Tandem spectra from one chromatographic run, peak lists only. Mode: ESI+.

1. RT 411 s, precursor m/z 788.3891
125.0001=5, 184.0735=100, 185.0762=20, 186.0776=3

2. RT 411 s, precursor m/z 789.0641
125.0001=4, 184.0737=100, 185.0766=32, 186.0778=13, 786.0684=4

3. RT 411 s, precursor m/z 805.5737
184.0725=27, 185.0670=2, 185.0871=2, 186.0744=2, 502.3225=29, 506.3537=7, 603.5207=9, 603.5525=14, 663.4413=10, 665.4556=6, 765.4735=2, 786.5966=10, 788.5978=11, 805.5751=100

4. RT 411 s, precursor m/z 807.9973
184.0737=56, 185.0761=4, 786.6000=100, 787.6022=95, 788.6058=3

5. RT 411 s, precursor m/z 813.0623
125.0001=4, 184.0738=100, 185.0764=28, 186.0779=10, 810.0028=4

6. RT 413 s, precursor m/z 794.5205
184.0728=51, 651.5333=8, 652.5317=24, 653.5386=100, 760.5837=8, 786.5943=40, 787.5983=4

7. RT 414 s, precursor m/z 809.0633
184.0728=76, 185.0759=9, 186.0762=3, 603.5316=5, 625.5150=17, 749.5071=20, 786.5965=42, 787.5948=100, 788.6042=76, 789.6052=31, 790.6116=5

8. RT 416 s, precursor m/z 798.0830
124.9998=3, 184.0724=100, 185.0750=11, 625.5084=5, 749.5078=6, 786.5967=32, 787.6022=19, 788.6066=4, 798.0876=7

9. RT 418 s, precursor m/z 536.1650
147.0642=15, 149.0450=10, 221.0823=9, 223.0648=6, 265.0181=8, 281.0499=100, 299.0616=17, 326.9620=21, 341.0180=8, 344.9744=5, 415.0357=36, 503.1068=44, 519.1365=28, 536.1616=95

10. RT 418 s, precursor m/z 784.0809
184.0725=100, 185.0751=6, 628.5411=4, 774.6011=4

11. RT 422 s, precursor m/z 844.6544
184.0732=25, 659.5976=8, 786.5967=100

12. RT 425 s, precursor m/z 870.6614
184.0736=13, 812.6128=100, 870.6572=20

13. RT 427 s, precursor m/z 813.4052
124.9992=4, 184.0726=100, 185.0752=8

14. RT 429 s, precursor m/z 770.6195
184.0732=86, 629.5469=100

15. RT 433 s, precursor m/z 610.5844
59.0644=6, 281.0551=6, 311.2545=13, 312.2603=23, 313.2603=6, 313.2702=12, 337.2739=7, 338.2781=28, 339.2768=17, 355.0796=5, 574.4856=11, 575.4932=100, 593.5049=25, 610.5864=31

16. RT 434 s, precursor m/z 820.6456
184.0730=100, 679.5658=8, 762.5989=55, 785.6462=4, 812.6255=5

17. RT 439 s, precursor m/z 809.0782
184.0732=63, 580.5286=4, 625.5661=27, 625.6109=4, 667.5641=12, 721.5454=3, 749.5530=26, 749.5820=8, 762.5781=4, 786.6716=3, 788.6131=100, 789.6075=14, 789.6346=3, 809.0779=3

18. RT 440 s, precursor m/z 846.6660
184.0730=25, 788.6099=100

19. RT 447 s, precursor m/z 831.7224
184.0741=100, 773.6437=51, 813.6758=4

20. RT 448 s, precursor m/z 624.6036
59.0631=29, 326.2794=3, 337.2816=9, 339.2825=17, 589.5005=18, 606.5605=12, 624.6011=100

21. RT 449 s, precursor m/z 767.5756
184.0745=8, 361.2764=3, 362.2848=15, 406.2976=2, 435.3243=7, 750.5181=11, 767.5818=100

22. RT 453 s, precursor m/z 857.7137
184.0729=20, 799.6658=100, 857.7125=15

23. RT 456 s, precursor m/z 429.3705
165.0896=20, 429.3700=100

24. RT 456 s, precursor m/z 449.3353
59.0628=30, 162.9476=16, 180.9544=10, 240.0270=10, 262.2498=6, 410.3031=15, 419.3099=100

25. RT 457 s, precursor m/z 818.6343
184.0745=16, 633.5677=5, 633.6051=2, 635.6147=4, 638.6022=2, 639.5793=2, 656.6205=7, 760.5793=34, 760.6404=2, 799.6696=6, 800.6566=4, 800.6799=3, 813.7081=6, 818.6298=100

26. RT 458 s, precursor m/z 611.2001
221.0831=6, 222.0827=6, 266.9979=5, 281.0476=6, 282.0515=4, 311.2587=11, 313.2743=40, 337.2740=33, 339.2892=10, 355.0681=21, 356.0688=26, 575.5005=100, 576.5035=5, 593.5227=5

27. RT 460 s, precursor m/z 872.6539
184.0734=24, 813.6697=6, 814.6802=100

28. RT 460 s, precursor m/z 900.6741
184.0742=21, 602.3574=1, 813.6771=37, 840.5983=2, 842.6409=3, 897.7796=1, 900.6749=100

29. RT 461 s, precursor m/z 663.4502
337.2769=2, 339.3024=3, 383.1341=3, 439.1983=11, 439.2170=6, 495.2614=58, 551.3269=37, 551.3599=2, 607.3846=60, 663.4455=100

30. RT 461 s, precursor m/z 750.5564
88.1133=13, 184.0732=11, 184.0995=3, 495.2572=25, 750.5532=100

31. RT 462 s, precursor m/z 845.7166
184.0729=21, 787.6641=100, 828.6900=3, 845.7150=18

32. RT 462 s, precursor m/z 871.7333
184.0727=18, 813.6777=100, 871.7312=11

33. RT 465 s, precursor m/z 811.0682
184.0723=18, 626.5845=6, 627.5865=58, 750.5722=7, 751.5774=100, 808.0871=3

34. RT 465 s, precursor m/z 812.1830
184.0732=100, 586.5896=6, 626.5861=11, 627.5838=10, 628.5892=17, 750.5737=17, 751.5757=10, 752.5825=33, 776.5920=16, 777.5814=12, 787.6684=44, 788.6677=39, 809.6503=68, 810.6534=46

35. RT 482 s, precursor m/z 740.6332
313.2712=16, 337.2338=15, 339.2892=23, 441.3522=19, 466.3586=7, 467.3698=15, 494.3841=10, 551.4976=27, 577.5177=60, 619.5018=11, 705.5945=67, 710.6038=9, 723.5867=9, 740.6367=100

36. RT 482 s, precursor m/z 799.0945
149.0240=15, 184.0727=33, 278.2870=38, 279.1602=12, 391.2905=65, 439.3058=12, 465.3603=17, 493.3923=50, 600.6026=48, 618.6060=49, 636.6086=11, 636.6469=11, 780.6602=47, 780.6841=100

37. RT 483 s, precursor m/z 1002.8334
149.0236=14, 167.0330=5, 279.1588=8, 313.2738=11, 339.2894=13, 391.2838=100, 408.3120=3, 577.5151=65, 595.5301=7, 612.5557=50, 1002.8271=17

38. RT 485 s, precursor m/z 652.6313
59.0655=10, 247.2405=5, 339.2851=58, 355.2844=25, 379.2815=21, 407.3346=7, 435.3516=5, 575.5067=6, 603.5183=27, 603.5432=6, 616.5922=8, 617.5515=16, 634.6129=37, 652.6281=100

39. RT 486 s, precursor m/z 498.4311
70.0660=10, 70.0772=2, 165.0904=33, 429.3634=4, 498.4237=100

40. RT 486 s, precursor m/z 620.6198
236.2364=6, 250.2527=4, 262.2522=43, 264.2679=4, 280.2628=6, 584.5724=10, 602.5827=100

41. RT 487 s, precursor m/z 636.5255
59.0610=3, 107.0878=3, 262.2503=30, 264.2642=6, 311.2892=22, 337.2714=52, 339.2861=51, 340.3840=11, 556.4254=30, 576.4726=11, 601.5138=100, 618.6155=8, 618.6418=4

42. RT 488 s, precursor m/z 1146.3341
299.0550=8, 355.0673=54, 371.0992=41, 429.0781=27, 445.1176=51, 754.6594=11, 834.6688=58, 835.1598=24, 835.1778=49, 835.6732=100, 836.1069=8, 836.1600=30, 1111.2679=34, 1111.3010=34

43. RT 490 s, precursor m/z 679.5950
59.0629=36, 59.0837=1, 679.5924=100

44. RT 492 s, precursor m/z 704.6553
59.0634=11, 184.0734=18, 185.0758=2, 185.0995=1, 355.0724=2, 371.1004=2, 413.2884=1, 430.0785=1, 431.0999=2, 628.6100=4, 644.5100=1, 646.6257=3, 704.6655=100

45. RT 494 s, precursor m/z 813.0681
86.0999=6, 124.9985=5, 184.0716=100, 185.0757=4, 185.0879=4, 266.2795=4, 459.3242=5, 632.6206=5, 632.6501=12

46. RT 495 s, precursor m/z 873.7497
184.0727=17, 815.6953=100, 873.7472=14

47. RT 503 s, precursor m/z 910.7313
184.0721=10, 432.3543=6, 492.3715=51, 510.3845=9, 552.3900=3, 834.6828=7, 850.6385=14, 850.6932=5, 851.6302=4, 852.6816=100

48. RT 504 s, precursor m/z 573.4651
59.0636=30, 182.1963=14, 573.4689=100

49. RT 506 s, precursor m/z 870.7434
59.0625=2, 184.0731=22, 264.2690=2, 614.4898=2, 614.6233=2, 632.6354=8, 783.5648=2, 783.5869=3, 794.6824=14, 810.4684=3, 812.6050=7, 812.6925=6, 852.7222=7, 870.7396=100

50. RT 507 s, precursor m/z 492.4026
101.1184=4, 102.1283=100, 251.0446=10, 363.1680=34, 397.0792=6, 419.2281=8, 419.2560=8, 432.3462=4, 441.8248=11, 475.2911=28, 475.3091=18, 492.4071=12

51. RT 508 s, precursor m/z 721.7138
264.2666=33, 321.2120=6, 377.2386=7, 405.3132=5, 405.3334=5, 580.5333=20, 586.5891=8, 604.6006=100, 622.6069=44, 630.5973=9, 630.6177=11, 648.6299=10, 661.5016=37, 721.7086=54

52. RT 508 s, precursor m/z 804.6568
184.0741=9, 413.2589=42, 413.2891=7, 414.2696=71, 505.3874=57, 507.3953=7, 531.4017=47, 577.5040=8, 577.5267=16, 621.5024=12, 646.6006=21, 742.5646=18, 787.6407=40, 804.6628=100

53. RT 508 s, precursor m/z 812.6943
184.0724=30, 264.2670=23, 282.2748=4, 511.4019=3, 607.5544=6, 614.6187=13, 632.6269=41, 671.6231=9, 710.5199=3, 710.5640=5, 777.6631=5, 794.6804=100

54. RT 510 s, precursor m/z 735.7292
88.1130=28, 264.2673=5, 282.2677=2, 612.5955=2, 630.6172=22, 648.6230=10, 735.7262=100

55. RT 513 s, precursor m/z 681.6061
59.0633=28, 369.3483=6, 384.3181=7, 440.2154=6, 495.2729=11, 496.2685=18, 551.3282=11, 552.3300=25, 604.6122=7, 605.6016=11, 608.3864=27, 663.4711=6, 663.5587=7, 664.4538=100

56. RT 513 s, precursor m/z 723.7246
102.1285=45, 147.1141=7, 161.1293=11, 301.2103=15, 319.2279=8, 369.3506=81, 370.3534=100, 606.6062=21, 663.4536=12, 663.5074=13, 688.5561=11, 688.5878=7, 706.5952=22, 723.7314=76

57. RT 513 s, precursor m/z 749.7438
102.1287=89, 262.2549=7, 264.2699=17, 283.2861=5, 430.3325=22, 450.3648=6, 630.6163=31, 630.6465=8, 632.5867=8, 632.6115=8, 632.6505=8, 650.6304=12, 696.5360=32, 749.7546=100

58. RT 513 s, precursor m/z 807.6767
184.0733=61, 431.3452=18, 449.3426=14, 508.3925=24, 533.4113=49, 534.4153=21, 624.5652=30, 687.5420=10, 745.5450=14, 747.5040=14, 747.5657=36, 747.5946=100, 748.5507=22, 807.6714=54

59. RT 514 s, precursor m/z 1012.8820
236.2344=4, 264.2734=4, 586.6019=10, 604.6019=100, 622.6142=53, 654.6293=3, 731.4992=7, 977.7477=7, 995.6993=5

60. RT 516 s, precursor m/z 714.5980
81.0704=5, 135.1198=8, 161.1307=8, 273.2498=7, 281.0797=5, 367.3470=6, 369.3513=100, 379.2958=17, 441.3599=7, 679.5981=6, 697.4642=9, 714.5901=48

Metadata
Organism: Homo sapiens
Run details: material: plasma; clinical group: metabolic syndrome; time: visit 4
Study: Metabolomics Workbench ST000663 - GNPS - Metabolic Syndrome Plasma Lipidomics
